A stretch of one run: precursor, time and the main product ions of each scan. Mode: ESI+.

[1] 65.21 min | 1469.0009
* 799.5465 <28.7%>
* 851.5450 <34.9%>
* 869.4867 <100.0%>
* 871.6422 <54.1%>
* 876.6616 <29.3%>
* 877.6078 <41.6%>
* 879.5432 <59.6%>
* 897.6215 <90.7%>
* 1450.0227 <35.2%>
* 1451.1014 <28.9%>

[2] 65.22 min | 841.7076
* 184.0871 <16.0%>
* 545.2865 <10.2%>
* 695.8107 <15.8%>
* 696.7269 <11.4%>
* 717.6959 <30.9%>
* 781.7959 <31.8%>
* 782.7299 <100.0%>
* 823.7056 <44.7%>
* 832.2678 <31.4%>
* 839.6902 <10.7%>

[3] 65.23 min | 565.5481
* 95.0843 <39.2%>
* 97.0999 <22.6%>
* 99.1155 <18.2%>
* 109.0997 <32.7%>
* 111.1154 <12.2%>
* 123.1151 <22.0%>
* 239.2332 <37.4%>
* 257.2434 <13.6%>
* 297.2744 <27.5%>
* 565.5466 <100.0%>

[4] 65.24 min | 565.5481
* 141.0869 <18.7%>
* 155.0931 <22.1%>
* 169.1365 <20.8%>
* 183.1527 <24.4%>
* 197.1572 <19.7%>
* 239.2476 <18.1%>
* 253.2466 <51.4%>
* 291.3526 <38.5%>
* 297.3401 <39.6%>
* 309.2157 <100.0%>

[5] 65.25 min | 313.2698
* 95.0844 <11.7%>
* 97.1000 <4.3%>
* 103.0741 <2.0%>
* 109.0998 <8.2%>
* 111.1154 <1.4%>
* 123.1153 <4.3%>
* 137.1305 <1.7%>
* 239.2335 <4.6%>
* 257.2439 <12.5%>
* 313.2695 <100.0%>

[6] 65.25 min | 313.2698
* 81.0294 <11.6%>
* 83.1110 <12.3%>
* 95.0555 <17.9%>
* 97.1033 <10.2%>
* 109.0598 <15.8%>
* 123.0747 <14.7%>
* 137.0197 <11.9%>
* 221.2732 <8.9%>
* 239.1644 <85.2%>
* 257.1887 <100.0%>

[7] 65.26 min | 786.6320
* 184.1130 <63.3%>
* 474.3070 <34.4%>
* 503.1909 <40.3%>
* 534.4292 <42.2%>
* 559.9717 <34.8%>
* 662.7379 <62.7%>
* 728.6538 <40.5%>
* 731.3912 <40.9%>
* 758.5295 <35.2%>
* 768.6843 <100.0%>

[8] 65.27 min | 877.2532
* 184.0393 <100.0%>
* 619.8264 <8.5%>
* 693.7163 <8.8%>
* 694.6399 <13.4%>
* 735.8007 <30.2%>
* 736.7520 <13.1%>
* 817.6860 <93.6%>
* 818.6261 <35.8%>
* 833.6954 <35.7%>
* 834.7457 <7.5%>

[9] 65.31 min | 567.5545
* 169.2140 <40.9%>
* 183.2149 <32.6%>
* 184.2041 <22.7%>
* 239.1303 <21.9%>
* 254.2048 <85.9%>
* 255.3162 <23.9%>
* 291.3105 <22.5%>
* 298.2362 <29.8%>
* 299.3386 <32.0%>
* 310.3660 <100.0%>

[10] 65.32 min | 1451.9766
* 577.5541 <28.9%>
* 602.7461 <63.2%>
* 848.7880 <38.7%>
* 849.6716 <94.2%>
* 850.6021 <65.6%>
* 863.7159 <25.3%>
* 875.7300 <73.4%>
* 876.5652 <100.0%>
* 877.5901 <57.4%>
* 1266.1344 <24.4%>

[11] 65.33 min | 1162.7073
* 641.1089 <31.1%>
* 794.5127 <39.5%>
* 879.2487 <46.0%>
* 953.1559 <44.4%>
* 1009.0095 <35.5%>
* 1023.5857 <34.8%>
* 1058.9169 <39.0%>
* 1103.5746 <38.4%>
* 1105.0258 <100.0%>
* 1146.0425 <63.9%>

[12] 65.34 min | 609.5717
* 95.0843 <100.0%>
* 96.0876 <34.8%>
* 97.0999 <47.7%>
* 98.1031 <17.9%>
* 109.0997 <64.6%>
* 110.1030 <28.2%>
* 111.1153 <27.7%>
* 123.1151 <34.0%>
* 124.1186 <15.9%>
* 268.2682 <15.8%>

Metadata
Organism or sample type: Homo sapiens
MS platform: LTQ Orbitrap Velos
Preparation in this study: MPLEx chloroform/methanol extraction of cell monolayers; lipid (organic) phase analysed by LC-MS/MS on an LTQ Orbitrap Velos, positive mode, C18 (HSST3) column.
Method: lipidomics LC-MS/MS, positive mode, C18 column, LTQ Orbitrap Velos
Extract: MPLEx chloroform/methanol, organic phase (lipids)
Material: cultured lung cells, lipid extract
Treatment: pandemic H1N1 influenza virus (Cal04)
Time: 48 h
Strain: Calu-3
Dataset: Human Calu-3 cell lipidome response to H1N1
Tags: omics, lipidomics, H7N9
Accession: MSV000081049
